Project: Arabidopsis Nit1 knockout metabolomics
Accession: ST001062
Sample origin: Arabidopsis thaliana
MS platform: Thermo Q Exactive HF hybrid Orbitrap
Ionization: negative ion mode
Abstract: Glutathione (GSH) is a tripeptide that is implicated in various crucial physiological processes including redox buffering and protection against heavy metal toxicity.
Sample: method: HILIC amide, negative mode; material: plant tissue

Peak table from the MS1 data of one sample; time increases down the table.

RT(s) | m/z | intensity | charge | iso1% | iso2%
217 | 91.0024 | 1.7e6 | - | - | -
217 | 61.9779 | 3.5e5 | - | - | -
218 | 221.0452 | 1.3e6 | 1 | 13 | 6
219 | 99.0076 | 4.3e5 | - | - | -
221 | 210.0881 | 3.2e5 | - | - | -
221 | 322.0934 | 2.4e6 | 1 | 18 | 2
221 | 203.9968 | 1.7e6 | 1 | 7 | 4
221 | 191.0344 | 1.4e6 | 1 | 10 | -
221 | 122.9746 | 1.1e6 | - | - | -
221 | 385.0901 | 7.1e5 | 1 | 18 | -
221 | 433.2087 | 6.4e5 | 1 | 22 | -
221 | 152.0344 | 6.2e5 | - | - | -
221 | 208.0248 | 3.1e5 | - | - | -
222 | 389.0650 | 1.1e6 | 1 | 17 | 34
222 | 115.0025 | 7.1e5 | - | - | -
222 | 71.0125 | 4.1e5 | - | - | -
222 | 201.0149 | 3.3e5 | - | - | -
222 | 111.0076 | 3.3e5 | - | - | -
222 | 101.0232 | 3.2e5 | - | - | -
222 | 401.0988 | 2.7e5 | - | - | -
222 | 454.0997 | 2.6e5 | 1 | 21 | -
222 | 128.0091 | 8.4e5 | - | - | -
223 | 132.8668 | 7.1e5 | - | - | -
223 | 400.0970 | 1.3e6 | - | - | -
223 | 122.9746 | 7.8e5 | - | - | -
223 | 106.9796 | 5.6e5 | - | - | -
224 | 91.0024 | 1.7e6 | - | - | -
224 | 129.0182 | 1.1e6 | - | - | -
224 | 192.0331 | 8.4e5 | 1 | 11 | -
224 | 280.0465 | 6.8e5 | - | - | -
224 | 159.0290 | 5.7e5 | 1 | 8 | -
224 | 71.0125 | 4.2e5 | - | - | -
225 | 128.0091 | 1.4e6 | - | - | -
226 | 115.0025 | 6.8e5 | - | - | -
227 | 108.9754 | 5.6e5 | - | - | -
228 | 128.0091 | 1.6e6 | 1 | 4 | -
228 | 461.0766 | 5.3e5 | - | - | -
228 | 493.1029 | 3.0e5 | 1 | 19 | -
229 | 405.1406 | 3.3e5 | - | - | -
229 | 224.0562 | 2.9e5 | - | - | -
229 | 100.9324 | 1.5e6 | - | - | -
229 | 252.9249 | 2.7e5 | - | - | -
230 | 236.9508 | 3.3e5 | - | - | -
230 | 122.9746 | 1.0e6 | - | - | -
230 | 117.0182 | 8.7e5 | - | - | -
230 | 344.0989 | 7.2e5 | 1 | 17 | -
230 | 299.0081 | 4.9e5 | - | - | -
230 | 71.0125 | 3.8e5 | - | - | -
230 | 207.9320 | 3.1e5 | - | - | -
231 | 493.1756 | 9.9e5 | 1 | 25 | -
231 | 111.0076 | 4.1e5 | - | - | -
231 | 191.9579 | 4.1e5 | - | - | -
231 | 353.1821 | 2.6e5 | 1 | 20 | -
231 | 163.0604 | 2.6e5 | - | - | -
231 | 115.9196 | 3.5e5 | - | - | -
232 | 129.0182 | 1.4e6 | - | - | -
232 | 134.8936 | 4.6e5 | - | - | -
232 | 209.0663 | 3.6e5 | - | - | -
232 | 118.0215 | 3.0e5 | - | - | -
232 | 73.0282 | 5.7e5 | - | - | -
233 | 99.0076 | 1.3e6 | - | - | -
233 | 431.1926 | 2.0e6 | 1 | 21 | -
233 | 448.1830 | 1.6e6 | 1 | 22 | -
233 | 122.9746 | 1.1e6 | - | - | -
233 | 309.1195 | 8.6e5 | 1 | 15 | -
234 | 100.9324 | 1.4e6 | - | - | -
234 | 132.8668 | 1.1e6 | - | - | -
234 | 122.0236 | 8.2e5 | - | - | -
234 | 421.1640 | 4.2e5 | 1 | 23 | 33
234 | 119.0224 | 6.7e5 | - | - | -
234 | 71.0125 | 4.3e5 | - | - | -
236 | 91.0024 | 1.8e6 | - | - | -
236 | 99.0076 | 3.5e6 | 1 | 5 | -
236 | 321.0578 | 2.8e5 | - | - | -
237 | 149.0446 | 3.7e5 | - | - | -
237 | 217.9705 | 3.0e5 | - | - | -
237 | 128.9311 | 6.7e5 | - | - | -
237 | 129.0376 | 4.4e5 | - | - | -
237 | 101.0232 | 4.3e5 | - | - | -
237 | 205.0172 | 2.8e5 | - | - | -
238 | 99.0076 | 3.6e6 | - | - | -
238 | 273.0021 | 6.0e5 | 1 | 6 | 7
238 | 394.0995 | 5.4e5 | 1 | 18 | -
238 | 257.0281 | 5.0e5 | - | - | -
238 | 201.9965 | 4.3e5 | - | - | -
238 | 127.0025 | 3.7e5 | - | - | -
238 | 367.0805 | 3.6e5 | 1 | 12 | -
238 | 464.1780 | 3.5e5 | - | - | -
238 | 277.8610 | 3.4e5 | - | - | -
238 | 279.8580 | 3.1e5 | - | - | -
238 | 388.0893 | 2.9e5 | - | - | -
238 | 378.1128 | 2.7e5 | - | - | -
238 | 235.9186 | 2.7e5 | - | - | -
238 | 309.0468 | 7.0e5 | - | - | -
238 | 216.9442 | 5.2e5 | - | - | -
239 | 100.9323 | 1.1e6 | - | - | -
240 | 213.0168 | 5.9e5 | - | - | -
240 | 122.9746 | 1.5e6 | - | - | -
240 | 377.1094 | 1.4e6 | - | - | -
240 | 132.8668 | 1.3e6 | - | - | -
240 | 146.9650 | 9.5e5 | - | - | -
240 | 189.0763 | 7.8e5 | 1 | 9 | -
240 | 364.0890 | 7.5e5 | - | - | -
240 | 115.0026 | 5.4e5 | - | - | -
240 | 337.0699 | 5.2e5 | - | - | -
240 | 117.0422 | 5.2e5 | - | - | -
240 | 240.0361 | 4.5e5 | - | - | -
240 | 243.0640 | 4.2e5 | - | - | -
240 | 357.1196 | 4.0e5 | 1 | 19 | -
240 | 189.0035 | 3.1e5 | - | - | -
240 | 450.1624 | 2.9e5 | 1 | 12 | -
241 | 167.0454 | 1.6e6 | 1 | 9 | 4
241 | 226.1083 | 7.9e5 | 1 | 13 | -
241 | 231.9315 | 5.9e5 | - | - | -
241 | 211.0721 | 3.8e5 | - | - | -
243 | 100.9324 | 1.4e6 | - | - | -
243 | 133.0496 | 5.8e5 | - | - | -
243 | 342.0833 | 2.8e5 | - | - | -
243 | 181.0711 | 1.4e6 | 1 | 7 | -
243 | 73.0282 | 1.4e6 | - | - | -
244 | 147.0653 | 2.6e6 | 1 | 7 | -
244 | 115.0025 | 7.3e5 | - | - | -
244 | 385.0895 | 5.4e5 | 1 | 19 | -
244 | 339.0672 | 2.6e5 | 1 | 17 | -
245 | 112.9845 | 4.9e5 | - | - | -
245 | 347.0987 | 2.9e6 | 1 | 15 | -
245 | 322.0934 | 2.2e6 | - | - | -
246 | 91.0024 | 1.8e6 | - | - | -
247 | 111.0076 | 4.9e5 | - | - | -
247 | 387.1665 | 9.2e5 | 1 | 26 | -
247 | 162.8382 | 6.1e5 | - | - | -
247 | 110.0235 | 5.5e5 | - | - | -
247 | 388.0526 | 4.2e5 | 1 | 17 | -
247 | 186.1129 | 4.1e5 | 1 | 9 | -
248 | 404.1201 | 2.0e6 | 1 | 16 | -
248 | 335.0735 | 1.1e6 | 1 | 11 | -
248 | 187.8604 | 1.1e6 | - | - | -
248 | 350.0368 | 1.0e6 | 1 | 11 | -
248 | 189.8574 | 6.9e5 | - | - | -
249 | 103.0025 | 1.2e6 | - | - | -
250 | 91.0024 | 1.9e6 | - | - | -
251 | 377.1010 | 3.4e6 | 1 | 20 | 32
251 | 89.0231 | 1.9e6 | - | - | -
251 | 85.0282 | 1.0e6 | - | - | -
251 | 341.1455 | 8.0e5 | - | - | -
251 | 418.1452 | 7.8e5 | 1 | 19 | -
251 | 160.8411 | 7.0e5 | - | - | -
251 | 96.7822 | 2.9e5 | - | - | -
251 | 407.1116 | 2.7e5 | - | - | -
251 | 253.0389 | 2.7e5 | - | - | -
251 | 101.0232 | 4.9e5 | - | - | -
251 | 100.0108 | 2.7e5 | - | - | -
251 | 276.0362 | 2.6e5 | - | - | -
252 | 83.0125 | 1.6e6 | - | - | -
252 | 189.0762 | 6.9e5 | - | - | -
252 | 309.0466 | 5.1e5 | - | - | -
253 | 91.0024 | 2.0e6 | 1 | 3 | -
253 | 151.0027 | 5.4e5 | - | - | -
253 | 333.0830 | 4.8e5 | - | - | -
253 | 61.9959 | 3.2e5 | - | - | -
253 | 211.0279 | 2.7e5 | - | - | -
253 | 243.0509 | 1.8e6 | 1 | 11 | -
253 | 140.9852 | 8.0e5 | - | - | -
253 | 227.0192 | 5.8e5 | - | - | -
253 | 323.0177 | 5.5e5 | - | - | -
253 | 294.0386 | 3.4e5 | - | - | -
253 | 169.0134 | 3.3e5 | - | - | -
253 | 281.0516 | 4.6e5 | - | - | -
253 | 281.0702 | 3.3e5 | - | - | -
254 | 227.0587 | 2.8e5 | - | - | -
254 | 213.0781 | 3.2e5 | - | - | -
254 | 254.0306 | 2.8e5 | - | - | -
255 | 141.0183 | 3.4e5 | - | - | -
256 | 72.9918 | 3.6e6 | - | - | -
256 | 117.0182 | 3.0e6 | 1 | 8 | -
256 | 223.0457 | 2.6e6 | - | - | -
256 | 132.8668 | 2.2e6 | - | - | -
256 | 134.8640 | 1.3e6 | - | - | -
256 | 339.0934 | 1.3e6 | - | - | -
256 | 155.0089 | 1.2e6 | - | - | -
256 | 377.0536 | 7.3e5 | - | - | -
256 | 136.8621 | 5.5e5 | - | - | -
256 | 319.0672 | 4.9e5 | - | - | -
256 | 400.9450 | 4.3e5 | - | - | -
256 | 297.0984 | 3.7e5 | - | - | -
256 | 309.1018 | 3.5e5 | - | - | -
256 | 94.9796 | 2.8e5 | - | - | -
256 | 124.9704 | 2.7e5 | - | - | -
256 | 300.0170 | 2.7e5 | - | - | -
256 | 183.9993 | 3.0e6 | - | - | -
256 | 208.9854 | 2.7e6 | - | - | -
256 | 147.0289 | 2.3e6 | - | - | -
256 | 177.0397 | 2.1e6 | 1 | 7 | -
256 | 391.0329 | 2.1e6 | - | - | -
256 | 101.0232 | 2.1e6 | - | - | -
256 | 115.0025 | 1.9e6 | - | - | -
256 | 159.0290 | 1.7e6 | 1 | 4 | -
256 | 361.1507 | 1.5e6 | 1 | 18 | -
256 | 124.9869 | 1.4e6 | - | - | -
256 | 308.0546 | 1.2e6 | 1 | 9 | 41
